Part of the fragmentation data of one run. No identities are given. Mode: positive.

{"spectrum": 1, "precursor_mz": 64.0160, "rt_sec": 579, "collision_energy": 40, "msms": [
  {"productMz": 51.9143, "i": 857},
  {"productMz": 53.5268, "i": 949},
  {"productMz": 58.7514, "i": 1000},
  {"productMz": 59.2495, "i": 931}
]}

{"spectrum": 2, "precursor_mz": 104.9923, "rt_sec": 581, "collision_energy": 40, "msms": [
  {"productMz": 51.1981, "i": 702},
  {"productMz": 59.0756, "i": 768},
  {"productMz": 68.5490, "i": 789},
  {"productMz": 85.6262, "i": 766},
  {"productMz": 95.6032, "i": 1000}
]}

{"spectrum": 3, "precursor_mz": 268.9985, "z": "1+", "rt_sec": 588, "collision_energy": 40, "msms": [
  {"productMz": 104.9923, "i": 1000}
]}

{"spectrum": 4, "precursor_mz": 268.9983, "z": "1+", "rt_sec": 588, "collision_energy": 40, "msms": [
  {"productMz": 104.9924, "i": 1000},
  {"productMz": 105.9957, "i": 481}
]}

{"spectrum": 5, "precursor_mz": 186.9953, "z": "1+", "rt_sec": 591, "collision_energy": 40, "msms": [
  {"productMz": 62.6618, "i": 39},
  {"productMz": 62.8100, "i": 37},
  {"productMz": 104.9924, "i": 1000},
  {"productMz": 140.4093, "i": 43},
  {"productMz": 185.4532, "i": 58}
]}

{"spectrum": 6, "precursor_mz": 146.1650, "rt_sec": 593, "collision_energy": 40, "msms": [
  {"productMz": 57.2049, "i": 46},
  {"productMz": 60.2117, "i": 50},
  {"productMz": 64.0767, "i": 53},
  {"productMz": 68.5840, "i": 52},
  {"productMz": 99.2854, "i": 58},
  {"productMz": 104.9924, "i": 1000},
  {"productMz": 115.4411, "i": 52}
]}

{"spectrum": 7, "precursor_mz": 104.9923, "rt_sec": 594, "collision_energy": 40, "msms": [
  {"productMz": 51.0288, "i": 976},
  {"productMz": 53.8483, "i": 951},
  {"productMz": 63.4224, "i": 989},
  {"productMz": 94.1001, "i": 1000}
]}

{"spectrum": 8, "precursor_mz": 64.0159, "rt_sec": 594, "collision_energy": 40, "msms": [
  {"productMz": 64.3296, "i": 1000},
  {"productMz": 64.3876, "i": 968}
]}

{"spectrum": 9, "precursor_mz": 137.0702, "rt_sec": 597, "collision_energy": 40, "msms": [
  {"productMz": 60.4393, "i": 650},
  {"productMz": 60.9949, "i": 765},
  {"productMz": 65.8526, "i": 699},
  {"productMz": 66.3761, "i": 763},
  {"productMz": 74.1137, "i": 757},
  {"productMz": 78.4724, "i": 849},
  {"productMz": 81.7600, "i": 756},
  {"productMz": 88.2358, "i": 819},
  {"productMz": 125.2118, "i": 743},
  {"productMz": 137.0702, "i": 1000}
]}

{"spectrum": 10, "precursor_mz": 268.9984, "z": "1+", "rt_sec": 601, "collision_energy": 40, "msms": [
  {"productMz": 104.9924, "i": 1000}
]}

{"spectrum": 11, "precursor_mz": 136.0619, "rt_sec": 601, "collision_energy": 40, "msms": [
  {"productMz": 99.9129, "i": 52},
  {"productMz": 107.0343, "i": 56},
  {"productMz": 116.9083, "i": 55},
  {"productMz": 136.0620, "i": 1000}
]}

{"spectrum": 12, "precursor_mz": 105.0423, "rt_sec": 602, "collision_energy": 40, "msms": [
  {"productMz": 55.8473, "i": 581},
  {"productMz": 56.5830, "i": 603},
  {"productMz": 64.0160, "i": 1000}
]}

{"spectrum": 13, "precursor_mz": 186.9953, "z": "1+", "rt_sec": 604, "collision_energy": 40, "msms": [
  {"productMz": 70.5969, "i": 33},
  {"productMz": 104.9924, "i": 1000},
  {"productMz": 107.0717, "i": 34},
  {"productMz": 110.2092, "i": 36},
  {"productMz": 111.8837, "i": 40},
  {"productMz": 114.3109, "i": 34},
  {"productMz": 168.6688, "i": 35},
  {"productMz": 183.3610, "i": 35}
]}

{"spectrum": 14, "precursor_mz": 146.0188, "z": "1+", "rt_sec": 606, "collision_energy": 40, "msms": [
  {"productMz": 91.8484, "i": 107},
  {"productMz": 104.9924, "i": 1000},
  {"productMz": 126.0794, "i": 83}
]}

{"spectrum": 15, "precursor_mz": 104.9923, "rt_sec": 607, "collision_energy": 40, "msms": [
  {"productMz": 50.6662, "i": 859},
  {"productMz": 64.2986, "i": 901},
  {"productMz": 74.1125, "i": 911},
  {"productMz": 85.6271, "i": 891},
  {"productMz": 96.9495, "i": 1000}
]}

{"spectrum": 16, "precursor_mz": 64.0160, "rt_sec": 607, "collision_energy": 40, "msms": [
  {"productMz": 55.5653, "i": 869},
  {"productMz": 55.6796, "i": 909},
  {"productMz": 59.7935, "i": 1000},
  {"productMz": 60.0291, "i": 817}
]}

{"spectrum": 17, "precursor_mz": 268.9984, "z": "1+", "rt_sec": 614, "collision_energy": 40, "msms": [
  {"productMz": 104.9923, "i": 1000}
]}

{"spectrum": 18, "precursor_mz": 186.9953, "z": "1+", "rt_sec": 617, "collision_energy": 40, "msms": [
  {"productMz": 51.3587, "i": 35},
  {"productMz": 65.3924, "i": 32},
  {"productMz": 78.2528, "i": 33},
  {"productMz": 104.9924, "i": 1000},
  {"productMz": 178.6634, "i": 35},
  {"productMz": 183.8380, "i": 39}
]}

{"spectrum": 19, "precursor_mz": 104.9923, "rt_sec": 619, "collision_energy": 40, "msms": [
  {"productMz": 54.4937, "i": 1000},
  {"productMz": 72.2587, "i": 939},
  {"productMz": 74.8894, "i": 990}
]}

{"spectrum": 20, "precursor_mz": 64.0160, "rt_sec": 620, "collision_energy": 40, "msms": [
  {"productMz": 59.7623, "i": 1000}
]}

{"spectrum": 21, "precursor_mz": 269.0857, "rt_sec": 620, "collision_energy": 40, "msms": [
  {"productMz": 104.9924, "i": 1000}
]}

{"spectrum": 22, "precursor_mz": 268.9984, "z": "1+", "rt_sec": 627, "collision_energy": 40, "msms": [
  {"productMz": 104.9924, "i": 1000}
]}

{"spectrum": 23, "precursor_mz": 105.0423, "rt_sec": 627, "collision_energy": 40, "msms": [
  {"productMz": 64.0160, "i": 1000},
  {"productMz": 73.2864, "i": 475},
  {"productMz": 84.1370, "i": 343},
  {"productMz": 85.2852, "i": 440}
]}

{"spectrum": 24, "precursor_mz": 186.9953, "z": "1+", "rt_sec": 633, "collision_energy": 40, "msms": [
  {"productMz": 59.8097, "i": 33},
  {"productMz": 89.9609, "i": 43},
  {"productMz": 96.3716, "i": 39},
  {"productMz": 101.7722, "i": 38},
  {"productMz": 104.9924, "i": 1000},
  {"productMz": 113.2824, "i": 45},
  {"productMz": 119.5895, "i": 43},
  {"productMz": 164.8946, "i": 44}
]}

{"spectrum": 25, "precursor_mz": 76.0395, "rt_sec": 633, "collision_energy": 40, "msms": [
  {"productMz": 71.0951, "i": 1000}
]}

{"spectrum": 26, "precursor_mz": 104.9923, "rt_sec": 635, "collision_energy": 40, "msms": [
  {"productMz": 50.2146, "i": 763},
  {"productMz": 63.0353, "i": 906},
  {"productMz": 63.0966, "i": 798},
  {"productMz": 64.0160, "i": 1000},
  {"productMz": 64.1543, "i": 824}
]}

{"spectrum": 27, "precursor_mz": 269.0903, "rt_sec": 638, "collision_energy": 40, "msms": [
  {"productMz": 104.9924, "i": 1000}
]}

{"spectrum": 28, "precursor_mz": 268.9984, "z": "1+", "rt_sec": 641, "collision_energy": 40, "msms": [
  {"productMz": 104.9924, "i": 1000}
]}

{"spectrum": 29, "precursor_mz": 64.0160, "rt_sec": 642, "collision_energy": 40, "msms": [
  {"productMz": 58.1087, "i": 1000}
]}

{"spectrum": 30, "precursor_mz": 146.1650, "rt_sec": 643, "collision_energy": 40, "msms": [
  {"productMz": 60.9347, "i": 48},
  {"productMz": 66.9124, "i": 53},
  {"productMz": 103.1205, "i": 55},
  {"productMz": 104.9924, "i": 1000}
]}

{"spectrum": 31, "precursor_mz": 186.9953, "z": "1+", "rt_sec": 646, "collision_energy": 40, "msms": [
  {"productMz": 54.7515, "i": 32},
  {"productMz": 59.1367, "i": 33},
  {"productMz": 65.0214, "i": 33},
  {"productMz": 75.1377, "i": 35},
  {"productMz": 81.6612, "i": 35},
  {"productMz": 104.9924, "i": 1000}
]}

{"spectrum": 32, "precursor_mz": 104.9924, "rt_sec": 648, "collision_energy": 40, "msms": [
  {"productMz": 52.6817, "i": 778},
  {"productMz": 59.0659, "i": 943},
  {"productMz": 61.3871, "i": 868},
  {"productMz": 64.0160, "i": 1000},
  {"productMz": 66.7270, "i": 922},
  {"productMz": 74.1524, "i": 852}
]}

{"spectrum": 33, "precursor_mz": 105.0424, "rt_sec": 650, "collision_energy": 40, "msms": [
  {"productMz": 64.0159, "i": 1000},
  {"productMz": 76.1597, "i": 513},
  {"productMz": 80.5852, "i": 623},
  {"productMz": 91.1334, "i": 538},
  {"productMz": 91.8539, "i": 622},
  {"productMz": 99.4465, "i": 491},
  {"productMz": 102.8825, "i": 530}
]}

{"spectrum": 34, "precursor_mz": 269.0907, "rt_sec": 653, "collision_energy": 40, "msms": [
  {"productMz": 104.9924, "i": 1000}
]}

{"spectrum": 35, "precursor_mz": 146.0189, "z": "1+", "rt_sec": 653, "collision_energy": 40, "msms": [
  {"productMz": 89.3564, "i": 86},
  {"productMz": 104.9925, "i": 1000}
]}

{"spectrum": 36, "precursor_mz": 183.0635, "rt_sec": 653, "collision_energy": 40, "msms": [
  {"productMz": 51.4303, "i": 769},
  {"productMz": 53.8860, "i": 792},
  {"productMz": 79.6930, "i": 794},
  {"productMz": 101.6290, "i": 1000},
  {"productMz": 102.8371, "i": 874},
  {"productMz": 147.7944, "i": 771},
  {"productMz": 174.1535, "i": 836}
]}

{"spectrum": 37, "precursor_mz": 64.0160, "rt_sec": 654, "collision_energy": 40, "msms": [
  {"productMz": 52.9943, "i": 878},
  {"productMz": 55.4621, "i": 906},
  {"productMz": 55.6908, "i": 904},
  {"productMz": 56.1552, "i": 911},
  {"productMz": 57.6341, "i": 882},
  {"productMz": 57.6709, "i": 916},
  {"productMz": 59.0014, "i": 898},
  {"productMz": 59.1989, "i": 861},
  {"productMz": 60.7725, "i": 858},
  {"productMz": 60.8171, "i": 1000}
]}

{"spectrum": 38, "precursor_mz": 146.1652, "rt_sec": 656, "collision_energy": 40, "msms": [
  {"productMz": 51.3108, "i": 37},
  {"productMz": 52.3981, "i": 40},
  {"productMz": 53.3548, "i": 53},
  {"productMz": 53.4525, "i": 42},
  {"productMz": 65.6792, "i": 39},
  {"productMz": 73.3511, "i": 50},
  {"productMz": 78.2383, "i": 53},
  {"productMz": 104.9924, "i": 1000}
]}

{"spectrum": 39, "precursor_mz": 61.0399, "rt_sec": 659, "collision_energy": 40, "msms": [
  {"productMz": 51.2976, "i": 197},
  {"productMz": 54.0159, "i": 190},
  {"productMz": 54.9750, "i": 201},
  {"productMz": 56.1044, "i": 194},
  {"productMz": 57.0004, "i": 235},
  {"productMz": 61.0398, "i": 1000}
]}

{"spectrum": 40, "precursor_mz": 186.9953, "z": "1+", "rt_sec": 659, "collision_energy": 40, "msms": [
  {"productMz": 73.6320, "i": 35},
  {"productMz": 89.1546, "i": 37},
  {"productMz": 104.9924, "i": 1000},
  {"productMz": 107.0996, "i": 38}
]}

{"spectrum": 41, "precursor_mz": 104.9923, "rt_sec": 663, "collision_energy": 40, "msms": [
  {"productMz": 55.9659, "i": 777},
  {"productMz": 58.7296, "i": 1000},
  {"productMz": 64.0161, "i": 989}
]}

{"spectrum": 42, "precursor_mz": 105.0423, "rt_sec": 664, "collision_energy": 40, "msms": [
  {"productMz": 64.0162, "i": 1000},
  {"productMz": 65.7188, "i": 863},
  {"productMz": 83.3441, "i": 686},
  {"productMz": 84.5359, "i": 652},
  {"productMz": 86.5764, "i": 756},
  {"productMz": 99.1402, "i": 842}
]}

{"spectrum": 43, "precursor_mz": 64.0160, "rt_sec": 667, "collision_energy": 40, "msms": [
  {"productMz": 51.0185, "i": 902},
  {"productMz": 52.8410, "i": 860},
  {"productMz": 54.8427, "i": 855},
  {"productMz": 54.9874, "i": 855},
  {"productMz": 55.3641, "i": 873},
  {"productMz": 56.1100, "i": 1000},
  {"productMz": 57.6498, "i": 882},
  {"productMz": 59.8805, "i": 963},
  {"productMz": 60.5376, "i": 901},
  {"productMz": 62.3228, "i": 840}
]}

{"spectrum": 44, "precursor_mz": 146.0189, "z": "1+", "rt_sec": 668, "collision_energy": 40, "msms": [
  {"productMz": 58.3447, "i": 81},
  {"productMz": 60.6765, "i": 83},
  {"productMz": 74.5144, "i": 81},
  {"productMz": 79.7842, "i": 77},
  {"productMz": 88.8579, "i": 85},
  {"productMz": 104.9924, "i": 1000},
  {"productMz": 137.2756, "i": 84}
]}

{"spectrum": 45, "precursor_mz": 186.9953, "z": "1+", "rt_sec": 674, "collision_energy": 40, "msms": [
  {"productMz": 53.9611, "i": 38},
  {"productMz": 57.3898, "i": 33},
  {"productMz": 62.6804, "i": 35},
  {"productMz": 68.3518, "i": 34},
  {"productMz": 104.9924, "i": 1000},
  {"productMz": 110.4139, "i": 40},
  {"productMz": 119.2550, "i": 36},
  {"productMz": 124.3102, "i": 35},
  {"productMz": 137.1798, "i": 38}
]}

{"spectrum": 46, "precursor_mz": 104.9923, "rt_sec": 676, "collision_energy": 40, "msms": [
  {"productMz": 61.5359, "i": 539},
  {"productMz": 64.0158, "i": 1000},
  {"productMz": 88.8555, "i": 701}
]}

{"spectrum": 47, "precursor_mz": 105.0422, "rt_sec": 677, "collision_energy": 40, "msms": [
  {"productMz": 57.5266, "i": 845},
  {"productMz": 63.1555, "i": 786},
  {"productMz": 63.1588, "i": 876},
  {"productMz": 63.8456, "i": 798},
  {"productMz": 72.9042, "i": 920},
  {"productMz": 84.2721, "i": 1000}
]}

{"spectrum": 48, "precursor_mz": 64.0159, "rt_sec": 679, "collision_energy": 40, "msms": [
  {"productMz": 56.4154, "i": 902},
  {"productMz": 59.7929, "i": 1000}
]}

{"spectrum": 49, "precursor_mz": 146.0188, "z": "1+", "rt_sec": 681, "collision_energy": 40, "msms": [
  {"productMz": 50.0250, "i": 56},
  {"productMz": 52.7324, "i": 57},
  {"productMz": 54.9454, "i": 60},
  {"productMz": 75.5958, "i": 66},
  {"productMz": 84.3798, "i": 61},
  {"productMz": 90.2952, "i": 74},
  {"productMz": 92.3720, "i": 66},
  {"productMz": 95.7184, "i": 72},
  {"productMz": 104.9924, "i": 1000},
  {"productMz": 114.4471, "i": 80}
]}

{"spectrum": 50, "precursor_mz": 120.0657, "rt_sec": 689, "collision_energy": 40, "msms": [
  {"productMz": 56.0498, "i": 533},
  {"productMz": 72.0810, "i": 84},
  {"productMz": 74.0601, "i": 1000},
  {"productMz": 102.0551, "i": 189}
]}

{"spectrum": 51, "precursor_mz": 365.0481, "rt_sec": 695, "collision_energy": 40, "msms": [
  {"productMz": 62.9819, "i": 130},
  {"productMz": 104.9922, "i": 128},
  {"productMz": 158.9640, "i": 596},
  {"productMz": 164.9952, "i": 111},
  {"productMz": 199.9905, "i": 393},
  {"productMz": 200.9746, "i": 1000},
  {"productMz": 200.9940, "i": 375},
  {"productMz": 297.7209, "i": 41},
  {"productMz": 308.1207, "i": 66},
  {"productMz": 342.2433, "i": 42}
]}

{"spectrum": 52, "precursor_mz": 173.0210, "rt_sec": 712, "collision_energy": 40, "msms": [
  {"productMz": 69.0700, "i": 40},
  {"productMz": 78.9559, "i": 96},
  {"productMz": 86.0965, "i": 1000},
  {"productMz": 88.0757, "i": 40},
  {"productMz": 98.9842, "i": 360},
  {"productMz": 110.0236, "i": 38},
  {"productMz": 112.0757, "i": 188},
  {"productMz": 130.0863, "i": 342},
  {"productMz": 131.1180, "i": 325},
  {"productMz": 132.1018, "i": 76}
]}

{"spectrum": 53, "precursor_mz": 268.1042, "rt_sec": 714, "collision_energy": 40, "msms": [
  {"productMz": 62.9820, "i": 279},
  {"productMz": 104.9924, "i": 302},
  {"productMz": 136.0619, "i": 1000}
]}

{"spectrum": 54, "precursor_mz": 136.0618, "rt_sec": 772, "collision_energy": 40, "msms": [
  {"productMz": 110.1463, "i": 22},
  {"productMz": 136.0619, "i": 1000}
]}

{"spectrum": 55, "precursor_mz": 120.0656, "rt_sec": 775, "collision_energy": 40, "msms": [
  {"productMz": 56.0498, "i": 481},
  {"productMz": 72.0811, "i": 67},
  {"productMz": 74.0601, "i": 1000},
  {"productMz": 75.0613, "i": 45},
  {"productMz": 102.0551, "i": 269},
  {"productMz": 120.0647, "i": 84}
]}

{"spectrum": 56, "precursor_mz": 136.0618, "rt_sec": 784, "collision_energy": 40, "msms": [
  {"productMz": 91.0542, "i": 44},
  {"productMz": 136.0619, "i": 1000}
]}

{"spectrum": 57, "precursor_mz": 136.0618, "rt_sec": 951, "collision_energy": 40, "msms": [
  {"productMz": 91.0541, "i": 27},
  {"productMz": 136.0619, "i": 1000}
]}

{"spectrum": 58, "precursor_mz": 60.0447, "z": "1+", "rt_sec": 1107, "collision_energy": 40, "msms": [
  {"productMz": 58.6845, "i": 1000}
]}

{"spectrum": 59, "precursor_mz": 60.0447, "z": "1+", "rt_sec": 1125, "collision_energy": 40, "msms": [
  {"productMz": 60.0156, "i": 1000}
]}

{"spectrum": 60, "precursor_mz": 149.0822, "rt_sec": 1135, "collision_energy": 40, "msms": [
  {"productMz": 66.0813, "i": 115},
  {"productMz": 89.8939, "i": 127},
  {"productMz": 108.0445, "i": 927},
  {"productMz": 108.0558, "i": 163},
  {"productMz": 149.0824, "i": 1000}
]}

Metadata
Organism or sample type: Mus musculus
Acquired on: Thermo Q Exactive Plus Orbitrap
Study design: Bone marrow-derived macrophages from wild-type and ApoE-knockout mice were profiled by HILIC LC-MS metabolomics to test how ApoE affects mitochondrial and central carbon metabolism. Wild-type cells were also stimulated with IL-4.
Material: bone marrow-derived macrophages
Treatment: untreated
Genotype: wild type
Sample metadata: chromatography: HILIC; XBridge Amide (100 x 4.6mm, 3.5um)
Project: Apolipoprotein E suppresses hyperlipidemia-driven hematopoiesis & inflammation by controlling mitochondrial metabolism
